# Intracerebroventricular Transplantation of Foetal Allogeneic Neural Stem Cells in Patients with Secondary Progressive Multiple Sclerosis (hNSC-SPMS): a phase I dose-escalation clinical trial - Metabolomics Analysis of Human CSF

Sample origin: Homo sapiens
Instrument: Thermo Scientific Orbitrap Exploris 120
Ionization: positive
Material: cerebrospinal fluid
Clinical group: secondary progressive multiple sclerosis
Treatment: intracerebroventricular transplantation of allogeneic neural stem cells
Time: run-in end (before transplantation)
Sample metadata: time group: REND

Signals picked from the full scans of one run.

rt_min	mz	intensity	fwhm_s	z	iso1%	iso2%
0.68	788.6300	6.1e5	1	-	-	-
0.68	540.7892	5.7e5	1	-	-	-
0.68	902.5497	5.6e5	1	-	-	-
0.68	842.5943	5.1e5	1	-	-	-
0.68	726.6774	5.0e5	1	-	-	-
0.68	904.5471	4.9e5	1	-	-	-
0.68	608.7632	4.8e5	1	-	-	-
0.68	666.7218	4.7e5	1	-	-	-
0.68	730.6716	4.7e5	1	-	-	-
0.68	480.8332	4.6e5	1	-	-	-
0.68	784.6359	4.6e5	1	-	-	-
0.68	600.7449	4.4e5	1	-	-	-
0.68	484.8276	4.3e5	2	-	-	-
0.68	542.7861	4.1e5	1	-	-	-
0.68	328.9985	4.1e5	1	-	-	-
0.68	510.8166	4.0e5	1	-	-	-
0.68	502.8746	4.0e5	1	-	-	-
0.68	185.0322	4.0e5	1	-	-	-
0.68	798.4168	3.7e5	2	-	-	-
0.68	796.4196	3.6e5	1	-	-	-
0.68	906.5444	3.4e5	1	-	-	-
0.68	658.7053	3.3e5	2	-	-	-
0.68	674.7099	3.2e5	1	-	-	-
0.68	221.0245	3.1e5	1	-	-	-
0.68	788.4341	2.7e5	1	-	-	-
0.68	512.8139	2.6e5	1	-	-	-
0.68	538.7918	2.5e5	1	-	-	-
0.68	544.7834	2.5e5	1	-	-	-
0.68	165.0134	2.2e5	2	-	-	-
0.68	898.3598	2.1e5	1	-	-	-
0.68	506.8686	2.1e5	1	-	-	-
0.68	602.7416	2.0e5	1	-	-	-
0.68	486.8248	1.8e5	1	-	-	-
0.68	279.9466	1.4e5	1	-	-	-
0.68	170.9697	1.4e5	1	-	-	-
0.69	436.8840	5.5e5	1	-	-	-
0.69	550.8045	5.5e5	1	-	-	-
0.69	616.9476	5.1e5	1	-	-	-
0.69	556.7951	5.0e5	1	-	-	-
0.69	322.9639	4.9e5	1	-	-	-
0.69	434.8870	3.6e5	1	-	-	-
0.69	614.9506	3.3e5	1	-	-	-
0.69	438.8810	2.9e5	1	-	-	-
0.69	263.0082	2.7e5	1	-	-	-
0.69	211.0188	2.2e5	1	-	-	-
0.69	263.0268	1.9e5	1	-	-	-
0.69	221.9880	1.5e5	1	-	-	-
0.69	499.0333	7.4e5	1	-	-	-
0.69	152.0220	5.9e5	2	-	-	-
0.69	332.0952	5.0e5	2	-	-	-
0.69	501.0302	4.5e5	1	-	-	-
0.69	127.0391	4.5e5	69	-	-	-
0.69	184.0944	3.8e5	2	-	-	-
0.69	354.0770	2.9e5	2	-	-	-
0.69	618.9446	2.9e5	1	-	-	-
0.69	233.0631	2.9e5	1	-	-	-
0.69	231.1450	2.8e5	1	-	-	-
0.69	276.1189	2.7e5	1	-	-	-
0.69	117.0547	2.5e5	1	-	-	-
0.69	87.0442	2.5e5	2	-	-	-
0.69	129.0659	2.0e5	1	-	-	-
0.69	558.9888	1.5e5	1	-	-	-
0.69	163.0602	1.4e5	5	-	-	-
0.70	249.1557	4.5e5	1	-	-	-
0.70	170.0326	3.3e5	1	-	-	-
0.70	310.1131	2.7e5	2	-	-	-
0.70	133.0738	2.3e5	1	-	-	-
0.70	335.0948	1.5e5	1	-	-	-
0.70	277.0894	7.6e4	2	-	-	-
0.70	187.0576	7.7e5	2	-	-	-
0.70	146.1175	3.9e5	1	-	-	-
0.70	83.0217	2.1e5	2	-	-	-
0.70	357.1517	1.9e5	1	-	-	-
0.70	235.0788	1.8e5	2	-	-	-
0.70	131.1180	1.6e5	1	-	-	-
0.70	579.1714	1.5e5	2	-	-	-
0.70	129.0545	1.5e5	2	-	-	-
0.70	257.1105	1.2e5	2	-	-	-
0.70	505.1527	1.1e5	2	-	-	-
0.71	282.1196	7.2e5	1	-	-	-
0.71	244.0791	6.6e5	2	-	-	-
0.71	293.2435	6.2e5	1	-	-	-
0.71	314.0846	5.4e5	1	-	-	-
0.71	332.1208	5.0e5	1	-	-	-
0.71	198.0872	4.6e5	1	-	-	-
0.71	233.1132	3.6e5	1	-	-	-
0.71	257.0744	3.6e5	1	-	-	-
0.71	417.0615	3.6e5	1	-	-	-
0.71	176.1280	2.7e5	2	-	-	-
0.71	405.0491	2.5e5	1	-	-	-
0.71	217.1546	2.4e5	1	-	-	-
0.71	202.1801	2.2e5	1	-	-	-
0.71	459.0253	2.2e5	1	-	-	-
0.71	173.0420	2.0e5	2	-	-	-
0.71	582.0807	1.6e5	1	-	-	-
0.71	190.0709	1.5e5	2	-	-	-
0.71	289.0407	1.5e5	1	-	-	-
0.71	174.0137	1.4e5	1	-	-	-
0.71	129.0183	1.4e5	1	-	-	-
0.71	246.0907	1.0e5	1	-	-	-
0.71	139.0502	7.8e4	2	-	-	-
0.71	143.0816	7.1e4	2	-	-	-
0.71	560.0989	8.4e5	1	-	-	-
0.71	384.1148	7.9e5	1	-	-	-
0.71	562.1019	7.3e5	1	-	-	-
0.71	558.0968	7.0e5	1	-	-	-
0.71	245.0767	7.0e5	1	-	-	-
0.71	281.5543	6.4e5	1	-	-	-
0.71	280.5528	6.1e5	1	-	-	-
0.71	559.0990	5.7e5	1	-	-	-
0.71	280.0529	5.7e5	1	-	-	-
0.71	279.5518	5.6e5	1	-	-	-
0.71	305.0978	5.3e5	1	-	-	-
0.71	171.1127	5.3e5	1	-	-	-
0.71	274.0921	4.8e5	1	-	-	-
0.71	557.0973	4.8e5	1	-	-	-
0.71	148.0604	4.7e5	1	-	-	-
0.71	102.1279	4.5e5	1	-	-	-
0.71	291.0699	4.4e5	1	-	-	-
0.71	279.0521	4.4e5	1	-	-	-
0.71	247.1288	4.3e5	1	-	-	-
0.71	157.0971	3.9e5	1	-	-	-
0.71	153.0407	3.7e5	1	-	-	-
0.71	261.1444	3.1e5	1	-	-	-
0.71	497.0022	2.8e5	1	-	-	-
0.71	153.0658	2.7e5	1	-	-	-
0.71	115.0503	2.6e5	2	-	-	-
0.71	278.9618	2.5e5	1	-	-	-
0.71	295.0594	2.4e5	1	-	-	-
0.71	270.9581	2.4e5	1	-	-	-
0.71	152.0472	2.3e5	1	-	-	-
0.71	224.1280	2.3e5	1	-	-	-
0.71	146.0812	2.1e5	1	-	-	-
0.71	226.0450	2.1e5	1	-	-	-
0.71	106.0500	2.1e5	1	-	-	-
0.71	274.9540	2.1e5	1	-	-	-
0.71	212.9995	2.0e5	1	-	-	-
0.71	194.1175	2.0e5	1	-	-	-
0.71	189.0733	1.8e5	1	-	-	-
0.71	174.1124	1.7e5	1	-	-	-
0.71	150.9977	1.7e5	1	-	-	-
0.71	427.0309	1.7e5	1	-	-	-
0.71	113.0347	1.7e5	1	-	-	-
0.71	184.0580	1.6e5	1	-	-	-
0.71	292.1026	1.3e5	2	-	-	-
0.71	186.0761	1.1e5	2	-	-	-
0.71	158.1539	1.0e5	2	-	-	-
0.71	581.0813	9.3e4	1	-	-	-
0.71	172.1331	8.3e4	2	-	-	-
0.71	84.0445	6.2e5	13	-	-	-
0.71	271.2268	5.8e5	83	-	-	-
0.71	250.0379	5.7e5	1	-	-	-
0.71	141.9586	2.9e5	1	-	-	-
0.71	242.9827	2.8e5	1	-	-	-
0.71	182.9851	2.7e5	1	-	-	-
0.71	94.0653	2.4e5	1	-	-	-
0.71	99.5124	2.3e5	2	-	-	-
0.71	297.2425	2.2e5	84	-	-	-
0.71	191.9621	2.2e5	3	-	-	-
0.71	272.0199	2.0e5	1	-	-	-
0.71	593.1581	1.9e5	67	-	-	-
0.71	124.0394	1.5e5	4	-	-	-
0.71	108.0810	1.0e5	1	-	-	-
0.71	158.0812	1.0e5	2	-	-	-
0.71	176.0658	9.6e4	1	-	-	-
0.71	270.9665	9.0e4	1	-	-	-
0.72	132.9873	7.8e5	1	-	-	-
0.72	217.1045	3.7e5	2	-	-	-
0.72	426.2181	2.8e5	2	-	-	-
0.72	102.0552	2.7e5	68	-	-	-
0.72	261.1308	2.7e5	2	-	-	-
0.72	210.0501	2.2e5	1	-	-	-
0.72	128.0707	1.7e5	70	-	-	-
0.72	151.0353	1.5e5	2	-	-	-
0.72	172.9769	1.2e5	1	-	-	-
0.72	373.0248	8.7e4	1	-	-	-
0.72	265.9980	3.9e5	1	-	-	-
0.72	230.0214	1.9e5	1	-	-	-
0.72	496.8400	1.7e5	1	-	-	-
0.72	310.8758	6.3e4	1	-	-	-
0.72	552.8017	4.8e4	2	-	-	-
0.72	434.6907	4.8e4	4	-	-	-
0.72	272.7947	4.8e4	4	-	-	-
0.73	374.7350	1.5e5	4	-	-	-
0.73	220.1179	9.5e4	2	-	-	-
0.73	370.7409	8.1e4	4	-	-	-
0.73	441.1886	8.0e4	2	-	-	-
0.73	308.8787	6.9e4	1	-	-	-
0.73	322.9640	6.8e4	2	-	-	-
0.73	306.9576	6.7e4	2	-	-	-
0.73	242.0998	5.7e4	1	-	-	-
0.73	428.6995	5.1e4	4	-	-	-
0.73	498.8367	4.9e4	1	-	-	-
0.73	260.8148	4.9e4	4	-	-	-
0.73	256.8207	4.8e5	4	-	-	-
0.73	254.8237	3.4e5	4	-	-	-
0.73	372.7380	1.6e5	4	-	-	-
0.73	188.0706	1.4e5	4	-	-	-
0.73	492.8459	1.3e5	2	-	-	-
0.73	200.8592	1.3e5	3	-	-	-
0.73	285.2424	1.2e5	14	-	-	-
0.73	316.7765	1.1e5	4	-	-	-
0.73	432.6937	9.0e4	4	-	-	-
0.73	430.6967	9.0e4	4	-	-	-
0.73	656.2264	5.5e4	3	-	-	-
0.74	205.0971	1.9e5	4	-	-	-
0.74	582.2075	9.9e4	5	1	44	-
0.74	376.7322	5.2e4	3	-	-	-
0.74	185.1284	1.9e5	2	-	-	-
0.74	312.7823	1.2e5	5	-	-	-
0.75	490.6524	5.3e4	4	-	-	-
0.77	326.7316	8.8e4	5	-	-	-
0.77	322.7378	8.8e4	5	-	-	-
0.77	147.0029	6.3e4	2	-	-	-
0.77	380.6965	5.1e4	5	-	-	-
0.77	110.5217	4.8e4	4	-	-	-
0.77	99.5124	3.1e5	1	-	-	-
0.77	477.1464	2.6e5	11	1	35	-
0.77	206.8204	1.2e5	6	-	-	-
0.77	382.6934	9.9e4	6	-	-	-
0.77	384.6904	8.0e4	5	-	-	-
0.77	268.7729	5.9e4	5	-	-	-
0.78	208.8175	1.2e5	6	-	-	-
0.78	266.7760	1.0e5	6	-	-	-
0.78	176.9519	6.2e4	7	-	-	-
0.78	258.9801	2.9e5	4	1	7	-
0.78	316.9388	1.4e5	3	-	-	-
0.78	189.8883	8.8e4	6	-	-	-
0.78	595.1559	5.8e4	65	-	-	-
0.79	236.9982	7.3e5	4	1	6	-
0.79	110.5217	9.3e4	1	-	-	-
0.79	324.7347	1.4e5	6	-	-	-
0.79	442.6491	5.0e4	4	-	-	-
0.80	191.8854	6.7e4	6	-	-	-
0.80	264.7791	8.7e4	6	-	-	-
0.80	213.9829	6.8e4	7	-	-	-
0.80	173.9567	6.1e4	8	-	-	-
0.80	176.9539	4.9e4	8	-	-	-
0.80	149.9404	3.5e5	11	-	-	-
0.80	170.9610	1.6e5	8	-	-	-
0.80	151.9374	1.1e5	10	-	-	-
0.80	125.9863	7.0e4	6	-	-	-
0.80	189.9716	5.1e4	6	-	-	-
0.81	131.9299	4.7e5	11	-	-	-
0.81	94.0452	2.1e5	4	-	-	-
0.81	133.9269	1.4e5	9	-	-	-
0.81	106.5203	7.9e4	5	-	-	-
0.81	83.5359	7.7e4	27	-	-	-
0.81	175.9544	5.7e4	9	-	-	-
0.82	82.5371	6.4e5	7	-	-	-
0.82	105.5201	3.0e5	5	-	-	-
0.82	169.0059	9.3e4	4	-	-	-
0.82	107.0199	7.7e4	3	-	-	-
0.82	308.8579	5.6e4	3	-	-	-
0.82	138.5120	5.6e4	3	-	-	-
0.82	119.0295	5.0e4	6	-	-	-
0.82	145.9899	1.9e5	4	-	-	-
0.82	168.9825	9.5e4	7	-	-	-
0.82	182.0291	7.8e4	5	-	-	-
0.83	127.9795	3.4e5	5	-	-	-
0.83	110.5219	2.4e5	6	-	-	-
0.83	99.0099	1.6e5	5	-	-	-
0.83	73.5318	9.6e4	6	-	-	-
0.83	150.0199	7.7e4	2	-	-	-
0.83	134.0393	6.3e4	5	-	-	-
0.83	157.0095	5.5e4	3	-	-	-
0.84	271.9852	7.1e4	4	-	-	-
0.84	143.0396	6.5e4	5	-	-	-
0.84	280.9955	4.8e4	5	-	-	-
0.84	108.0151	1.8e5	6	-	-	-
0.85	214.0035	5.7e4	6	-	-	-
0.85	173.9803	4.8e4	5	-	-	-
0.85	190.9875	1.2e5	5	-	-	-
0.85	112.5198	5.4e4	4	-	-	-
0.86	142.9664	7.1e4	5	-	-	-
0.87	170.9816	7.6e4	5	-	-	-
0.88	160.9643	1.0e5	53	-	-	-
0.88	186.9562	6.5e4	3	-	-	-
0.88	140.9958	7.6e4	12	-	-	-
0.88	169.9773	6.4e4	8	-	-	-
0.88	178.9749	6.3e4	24	-	-	-
0.89	204.1230	6.5e5	2	1	9	-
0.89	158.9613	1.9e5	4	-	-	-
0.89	186.9927	9.5e4	6	-	-	-
0.89	173.9847	5.8e4	9	-	-	-
0.89	176.9719	5.6e4	3	-	-	-
0.89	173.0420	1.8e5	1	-	-	-
0.89	140.9872	1.7e5	4	-	-	-
0.89	185.9833	1.0e5	36	-	-	-
0.89	480.1573	9.1e4	56	-	-	-
0.89	115.0503	8.1e4	3	-	-	-
0.89	211.0689	7.2e4	1	-	-	-
0.89	234.9470	6.3e4	2	-	-	-
0.89	171.9930	5.3e4	4	-	-	-
0.89	281.5544	1.9e5	1	-	-	-
0.89	280.5528	1.6e5	1	-	-	-
0.89	280.0529	1.3e5	1	-	-	-
0.89	135.0030	1.1e5	5	-	-	-
0.89	279.0522	1.1e5	1	-	-	-
0.89	560.0991	1.0e5	1	-	-	-
0.89	562.1019	9.5e4	1	-	-	-
0.89	559.0992	7.6e4	1	-	-	-
0.89	143.9590	7.5e4	30	-	-	-
0.89	558.0968	7.3e4	1	-	-	-
0.89	557.0976	6.0e4	1	-	-	-
0.90	230.9825	1.2e5	4	-	-	-
0.90	275.0087	7.2e4	2	-	-	-
0.90	144.9569	5.3e4	26	-	-	-
0.90	236.9982	4.2e5	2	-	-	-
0.90	133.0319	4.1e5	1	-	-	-
0.90	247.1288	3.5e5	1	-	-	-
0.90	233.9821	3.3e5	2	-	-	-
0.90	314.2771	1.7e5	67	-	-	-
0.90	166.0723	1.7e5	1	-	-	-
0.90	282.9302	1.3e5	2	-	-	-
0.90	144.4937	1.1e5	2	-	-	-
0.90	154.5181	1.0e5	1	-	-	-
0.90	251.9927	7.0e4	2	-	-	-
0.90	272.0077	6.1e4	1	-	-	-
0.91	147.0288	8.4e5	1	-	-	-
0.91	193.0342	8.1e5	1	-	-	-
0.91	407.0434	7.8e5	1	-	-	-
0.91	335.9775	7.4e5	2	1	9	-
0.91	229.1547	7.4e5	1	1	12	-
0.91	230.9901	7.2e5	1	-	-	-
0.91	285.9848	5.0e5	1	-	-	-
0.91	212.0078	4.9e5	1	-	-	-
0.91	157.0132	4.8e5	1	-	-	-
0.91	409.0195	4.0e5	1	-	-	-
0.91	159.0277	3.9e5	1	-	-	-
0.91	262.1285	3.7e5	1	-	-	-
0.91	436.9854	3.5e5	1	-	-	-
0.91	166.0532	3.4e5	1	-	-	-
0.91	291.9760	3.2e5	2	-	-	-
0.91	139.0027	3.1e5	1	-	-	-
0.91	442.9764	2.8e5	1	-	-	-
0.91	241.1547	2.6e5	1	-	-	-
0.91	152.0473	2.3e5	10	-	-	-
0.91	145.5128	2.2e5	2	-	-	-
0.91	460.9626	2.2e5	1	-	-	-
0.91	429.0252	2.2e5	1	-	-	-
0.91	205.0287	2.0e5	2	-	-	-
0.91	307.0240	2.0e5	1	-	-	-
0.91	290.9783	2.0e5	1	-	-	-
0.91	393.9829	1.9e5	1	-	-	-
0.91	292.9590	1.9e5	1	-	-	-
0.91	246.9534	1.9e5	2	-	-	-
0.91	295.9743	1.7e5	1	-	-	-
0.91	306.9860	1.7e5	1	-	-	-
0.91	153.4990	1.6e5	1	-	-	-
0.91	328.9834	1.6e5	1	-	-	-
0.91	344.9209	1.4e5	2	-	-	-
0.91	148.0427	1.4e5	2	-	-	-
0.91	291.9875	1.4e5	2	-	-	-
0.91	269.9696	1.2e5	2	-	-	-
0.91	297.9712	1.1e5	1	-	-	-
0.91	139.0503	1.1e5	1	-	-	-
0.91	225.9797	1.1e5	1	-	-	-
0.91	286.9832	1.1e5	2	-	-	-
0.91	197.9848	1.0e5	2	-	-	-
0.91	305.9673	9.8e4	1	-	-	-
0.91	224.1281	9.6e4	4	-	-	-
0.91	125.0711	9.4e4	1	-	-	-
0.91	595.1375	9.4e4	15	-	-	-
0.91	684.9267	9.4e4	1	-	-	-
0.91	338.9855	8.9e4	1	-	-	-
0.91	261.0092	8.7e4	1	-	-	-
0.91	262.9979	8.0e4	2	-	-	-
0.91	166.0072	7.9e4	1	-	-	-
0.91	291.0822	7.4e4	1	-	-	-
0.91	157.0208	7.2e4	2	-	-	-
0.91	240.9871	6.8e4	2	-	-	-
0.91	256.0303	6.6e4	1	-	-	-
0.91	340.9812	6.3e4	1	-	-	-
0.91	137.5241	6.2e4	2	-	-	-
0.91	101.0599	5.6e4	1	-	-	-
0.91	299.9699	5.6e4	1	-	-	-
0.91	291.9513	5.3e4	3	-	-	-
0.91	107.5176	4.9e4	8	-	-	-
0.91	121.0649	4.7e5	58	-	-	-
0.91	250.0380	4.2e5	1	-	-	-
0.91	359.3157	3.6e5	62	-	-	-
0.91	361.2222	3.4e5	85	-	-	-
0.91	113.0347	2.7e5	1	-	-	-
0.91	219.9664	1.7e5	2	-	-	-
0.91	375.9962	1.7e5	1	-	-	-
0.91	148.0968	1.6e5	1	-	-	-
0.91	476.3219	1.5e5	3	-	-	-
0.91	245.0769	1.5e5	1	-	-	-
0.91	115.0391	1.1e5	61	-	-	-
0.91	303.2530	8.9e4	61	-	-	-
0.91	174.0341	7.6e4	3	-	-	-
0.91	491.8923	6.3e4	2	-	-	-
0.91	217.0342	5.5e4	19	-	-	-
0.91	188.0706	5.1e4	18	-	-	-
0.92	136.0758	2.6e5	1	-	-	-
0.92	260.9724	1.7e5	2	-	-	-
0.92	229.9747	1.7e5	2	-	-	-
0.92	147.0441	1.6e5	1	-	-	-
0.92	281.2475	1.4e5	68	-	-	-
